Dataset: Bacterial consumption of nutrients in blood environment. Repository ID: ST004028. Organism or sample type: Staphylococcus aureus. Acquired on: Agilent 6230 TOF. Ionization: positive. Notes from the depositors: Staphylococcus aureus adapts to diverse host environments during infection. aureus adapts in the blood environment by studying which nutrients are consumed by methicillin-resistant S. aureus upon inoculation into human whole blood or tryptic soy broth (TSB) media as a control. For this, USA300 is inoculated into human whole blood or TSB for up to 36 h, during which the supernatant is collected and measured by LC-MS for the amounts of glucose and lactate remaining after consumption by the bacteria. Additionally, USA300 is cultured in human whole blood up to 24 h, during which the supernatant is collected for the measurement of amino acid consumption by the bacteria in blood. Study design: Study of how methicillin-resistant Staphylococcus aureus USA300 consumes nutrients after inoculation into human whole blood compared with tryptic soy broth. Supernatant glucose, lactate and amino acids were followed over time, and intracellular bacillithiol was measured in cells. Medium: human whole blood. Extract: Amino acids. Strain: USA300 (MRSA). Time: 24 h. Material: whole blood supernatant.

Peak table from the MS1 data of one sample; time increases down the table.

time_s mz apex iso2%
703 391.086 8.6e3 -
703 223.156 6.7e3 -
704 87.057 2.9e4 -
704 148.133 1.8e4 -
704 215.130 1.2e4 -
704 279.155 8.1e3 -
704 191.054 7.7e3 -
704 168.109 7.2e3 -
705 269.109 2.7e4 -
705 293.165 1.1e4 -
705 327.133 9.9e3 -
705 80.950 8.3e3 -
705 255.109 6.9e3 -
706 265.174 1.5e4 -
706 297.150 7.0e3 -
706 339.208 6.8e3 -
707 127.076 1.1e4 -
707 195.124 9.1e3 -
707 253.120 7.0e3 -
708 241.088 8.6e3 -
709 405.115 1.8e4 -
709 484.327 1.5e4 -
709 322.193 1.3e4 -
709 210.116 1.2e4 -
709 447.150 9.3e3 -
709 251.183 6.5e3 -
710 353.137 1.1e4 -
710 198.121 7.7e3 -
710 168.112 7.5e3 -
711 70.065 2.2e4 -
711 473.345 1.9e4 -
711 310.199 1.6e4 -
711 261.139 9.9e3 -
711 323.172 9.8e3 -
711 327.060 7.3e3 -
711 171.056 6.6e3 -
712 191.080 3.6e4 -
712 207.061 3.4e4 -
712 359.172 2.8e4 -
712 331.156 1.5e4 -
712 375.147 1.1e4 -
712 543.233 1.1e4 -
712 528.256 9.6e3 -
712 115.088 8.7e3 -
712 513.257 8.7e3 -
712 881.368 8.0e3 -
712 347.138 7.5e3 -
712 381.201 7.4e3 -
712 377.185 7.2e3 -
712 507.225 7.1e3 -
712 264.195 6.4e3 -
713 384.159 1.4e4 -
713 222.125 7.8e3 -
713 429.320 7.5e3 -
713 199.149 7.4e3 -
713 71.059 6.5e3 -
714 61.030 3.5e4 -
714 135.108 1.5e4 -
714 447.156 9.4e3 -
714 327.137 9.1e3 -
714 211.119 6.8e3 -
715 297.154 6.6e3 -
716 311.150 1.2e4 -
716 378.200 9.7e3 -
716 424.290 8.6e3 -
716 505.192 7.9e3 -
716 279.151 7.5e3 -
716 482.408 7.2e3 -
717 108.044 3.2e4 -
717 271.183 1.4e4 -
717 585.267 7.6e3 -
717 235.145 6.5e3 -
718 61.055 2.3e4 -
718 331.159 1.3e4 -
718 271.115 9.5e3 -
718 365.183 9.0e3 -
718 408.314 8.6e3 -
718 409.198 8.1e3 -
718 151.131 7.0e3 -
718 305.162 7.0e3 -
718 400.315 6.4e3 -
719 527.256 3.5e4 -
719 337.185 2.2e4 -
719 85.083 2.0e4 -
719 162.146 1.9e4 -
719 192.080 1.7e4 -
719 695.341 1.4e4 -
719 499.241 1.1e4 -
719 700.318 8.2e3 -
719 260.169 6.7e3 -
719 369.227 6.5e3 -
719 541.251 6.5e3 -
720 73.070 2.8e4 -
720 615.327 1.1e4 -
720 208.056 9.4e3 -
720 385.297 7.5e3 -
720 144.117 6.7e3 -
721 712.403 1.4e4 -
721 406.334 1.3e4 -
721 55.053 9.8e3 -
721 157.132 8.1e3 -
721 287.098 7.9e3 -
721 497.259 7.3e3 -
721 490.228 7.3e3 -
721 349.183 6.8e3 -
722 295.154 1.6e4 -
722 250.182 1.4e4 -
722 422.307 1.4e4 -
722 360.329 7.7e3 -
722 218.151 7.7e3 -
722 280.179 6.8e3 -
723 181.065 2.3e4 -
723 311.142 1.3e4 -
723 447.147 1.2e4 -
723 487.363 6.9e3 -
724 181.107 3.6e4 -
725 118.531 3.2e4 -
725 82.998 3.1e4 -
725 241.033 2.6e4 -
725 278.215 2.3e4 -
725 200.005 1.9e4 -
725 74.034 1.6e4 -
725 118.032 1.3e4 -
725 271.106 1.0e4 -
726 181.100 3.4e4 -
726 182.990 2.7e4 -
726 210.097 1.2e4 -
726 253.110 1.1e4 -
726 74.058 9.8e3 -
727 109.525 2.3e4 -
727 132.574 2.2e4 -
727 224.016 2.0e4 -
727 230.143 1.8e4 -
727 182.133 1.6e4 -
727 112.560 1.5e4 -
727 215.110 1.4e4 -
727 355.281 1.4e4 -
727 89.010 1.4e4 -
727 141.961 1.3e4 -
727 68.997 9.4e3 -
727 67.523 8.7e3 -
727 265.109 8.3e3 -
727 578.391 7.9e3 -
727 520.345 7.4e3 -
727 426.221 6.9e3 -
727 300.047 6.7e3 -
728 193.094 1.3e4 -
728 263.173 7.5e3 -
728 251.187 7.3e3 -
728 199.014 7.2e3 -
728 68.021 7.1e3 -
728 490.227 6.5e3 -
728 319.240 6.4e3 -
729 108.081 2.4e4 -
729 76.031 2.0e4 -
729 353.131 1.3e4 -
729 196.100 8.1e3 -
729 240.032 7.6e3 -
730 222.080 7.0e3 -
731 112.020 2.4e4 -
731 293.159 1.0e4 -
731 329.971 8.5e3 -
731 199.084 6.4e3 -
732 91.510 3.2e4 -
732 85.035 1.5e4 -
732 104.055 1.1e4 -
732 391.080 1.1e4 -
732 409.191 1.1e4 -
732 186.988 1.1e4 -
732 276.155 7.3e3 -
732 177.589 6.5e3 -
732 388.006 6.4e3 -
733 226.017 3.1e4 -
733 184.989 2.4e4 -
733 75.015 1.8e4 -
733 147.001 1.4e4 -
733 228.014 1.3e4 -
733 92.532 9.6e3 -
734 129.094 3.3e4 -
734 317.037 2.1e4 -
734 105.997 9.7e3 -
734 113.040 9.3e3 -
734 158.082 8.6e3 -
734 241.207 8.1e3 -
734 93.505 7.6e3 -
734 133.558 6.7e3 -
734 218.073 6.6e3 -
735 100.539 2.2e4 -
735 137.068 2.2e4 -
735 112.555 1.8e4 -
735 211.089 1.5e4 -
735 193.558 1.3e4 -
735 126.508 1.3e4 -
735 300.041 1.0e4 -
735 287.081 8.4e3 -
735 200.562 6.8e3 -
735 290.120 6.4e3 -
736 151.037 2.2e4 -
736 76.029 2.2e4 -
736 232.111 2.0e4 -
736 213.568 2.0e4 -
736 353.127 1.7e4 -
736 167.535 1.6e4 -
736 216.089 1.3e4 -
736 196.555 1.1e4 -
736 135.516 9.7e3 -
736 482.278 7.5e3 -
736 429.319 6.9e3 -
737 135.015 3.8e4 -
737 299.049 2.1e4 -
737 215.095 2.0e4 -
737 129.025 2.0e4 -
737 373.067 1.3e4 -
737 282.039 1.2e4 -
737 305.140 1.1e4 -
737 149.580 1.0e4 -
737 113.037 9.0e3 -
737 301.057 8.8e3 -
737 375.085 8.4e3 -
737 126.568 8.2e3 -
737 115.555 8.2e3 -
737 205.563 7.4e3 -
737 297.061 6.8e3 -
738 132.075 3.2e4 -
738 164.037 3.2e4 -
738 95.047 2.4e4 -
738 123.568 2.0e4 -
738 256.987 2.0e4 -
738 188.055 1.8e4 -
738 192.064 1.7e4 -
738 62.024 8.7e3 -
739 233.111 1.9e4 -
739 92.071 1.5e4 -
739 391.075 1.1e4 -
739 135.069 1.0e4 -
739 142.070 9.9e3 -
739 311.142 9.0e3 -
739 199.081 8.2e3 -
739 219.112 7.7e3 -
739 165.036 6.8e3 -
740 181.096 3.3e4 -
740 217.103 1.7e4 -
740 76.529 1.6e4 -
740 176.552 1.4e4 -
740 277.104 1.1e4 -
740 327.076 1.1e4 -
740 183.089 7.5e3 -
740 237.100 7.0e3 -
741 155.530 2.3e4 -
741 303.031 1.4e4 -
741 185.553 1.3e4 -
741 130.075 1.3e4 -
741 167.086 9.5e3 -
741 273.166 7.3e3 -
742 181.092 3.3e4 -
742 182.130 1.2e4 -
742 249.100 1.2e4 -
742 276.091 9.7e3 -
742 164.536 9.0e3 -
742 301.048 7.6e3 -
742 159.074 7.3e3 -
742 115.550 7.0e3 -
742 301.117 7.0e3 -
742 374.055 7.0e3 -
742 273.541 6.5e3 -
743 246.072 2.4e4 -
743 266.083 1.2e4 -
743 114.054 8.5e3 -
743 109.534 7.8e3 -
743 344.043 6.9e3 -
743 219.117 6.8e3 -
744 317.132 3.8e4 -
744 204.546 3.3e4 -
744 205.054 2.9e4 -
744 144.066 2.2e4 -
744 134.497 1.9e4 -
744 272.087 1.8e4 -
744 222.075 1.4e4 -
744 286.541 1.3e4 -
744 155.009 1.2e4 -
744 249.015 1.1e4 -
744 460.966 8.1e3 -
744 255.950 7.6e3 -
744 228.505 7.3e3 -
744 339.037 7.1e3 -
745 258.068 3.5e4 -
745 263.088 3.0e4 -
745 175.524 2.4e4 -
745 262.108 1.9e4 -
745 316.028 1.9e4 -
745 288.116 1.8e4 -
745 214.922 1.6e4 -
745 179.541 1.6e4 -
745 147.005 1.4e4 -
745 196.039 1.3e4 -
745 273.113 1.2e4 -
745 208.562 1.2e4 -
745 266.031 1.1e4 -
745 211.038 1.1e4 -
745 319.018 1.1e4 -
745 191.547 1.0e4 -
745 356.055 9.8e3 -
745 276.096 9.1e3 -
745 143.507 8.1e3 -
745 265.034 7.8e3 -
745 281.003 7.7e3 -
745 133.561 7.5e3 -
746 116.054 3.2e4 -
746 163.519 3.1e4 -
746 217.046 3.0e4 -
746 283.101 2.3e4 -
746 130.005 1.8e4 -
746 271.102 1.8e4 -
746 237.009 1.6e4 -
746 147.001 1.6e4 -
746 114.017 1.4e4 -
746 257.522 1.2e4 -
746 190.984 1.1e4 -
746 360.033 9.7e3 -
746 69.984 9.0e3 -
746 282.043 9.0e3 -
746 377.051 8.4e3 -
746 291.117 6.4e3 -
747 115.044 3.3e4 -
747 203.060 3.3e4 -
747 389.047 2.3e4 -
747 372.032 2.0e4 -
747 226.017 2.0e4 -
747 278.034 1.4e4 -
747 302.132 1.4e4 -
747 249.096 1.2e4 -
747 285.114 1.1e4 -
747 296.977 1.0e4 -
747 207.990 9.9e3 -
747 113.982 9.5e3 -
747 269.526 8.4e3 -
747 93.506 7.8e3 -
747 375.078 7.6e3 -
747 160.580 7.5e3 -
747 318.135 7.4e3 -
747 343.011 6.8e3 -
748 300.116 3.0e4 -
748 341.295 1.7e4 -
748 332.011 1.2e4 -
748 163.579 1.1e4 -
748 257.033 1.0e4 -
748 319.147 1.0e4 -
748 219.059 1.0e4 -
748 62.491 9.8e3 -
748 355.018 9.2e3 -
748 391.066 8.5e3 -
748 339.045 6.7e3 -
749 298.014 2.9e4 -
749 151.036 1.8e4 -
749 299.046 1.6e4 -
749 310.060 1.3e4 -
749 118.536 1.2e4 -
749 192.059 1.2e4 -
749 171.150 9.8e3 -
749 361.065 9.1e3 -
749 354.272 8.6e3 -
749 158.079 8.1e3 -
749 136.015 7.8e3 -
749 387.000 7.5e3 -
750 265.181 3.1e4 -
750 215.092 1.7e4 -
750 233.108 1.6e4 -
750 112.552 1.4e4 -
750 300.035 8.6e3 -
750 399.248 7.2e3 -
750 388.003 7.1e3 -
750 146.576 6.9e3 -
751 232.107 1.9e4 -
751 241.040 1.5e4 -
751 159.015 1.5e4 -
751 170.062 1.5e4 -
751 56.976 1.3e4 -
751 141.960 6.7e3 -
752 183.086 1.0e4 -
752 121.556 9.9e3 -
753 175.146 1.8e4 -
753 252.020 1.2e4 -
753 241.205 9.5e3 -
753 360.693 9.4e3 -
753 150.518 7.9e3 -
754 113.107 1.2e4 -
754 249.011 1.0e4 -
754 150.572 7.3e3 -
754 391.061 6.9e3 -
754 196.096 6.6e3 -
755 333.035 1.7e4 -
755 310.052 1.2e4 -
756 322.186 1.3e4 -
756 113.046 1.0e4 -
757 215.095 1.4e4 -
757 149.578 1.2e4 -
757 192.064 1.0e4 -
757 343.994 7.6e3 -
759 159.012 1.2e4 -
761 337.038 6.8e3 -
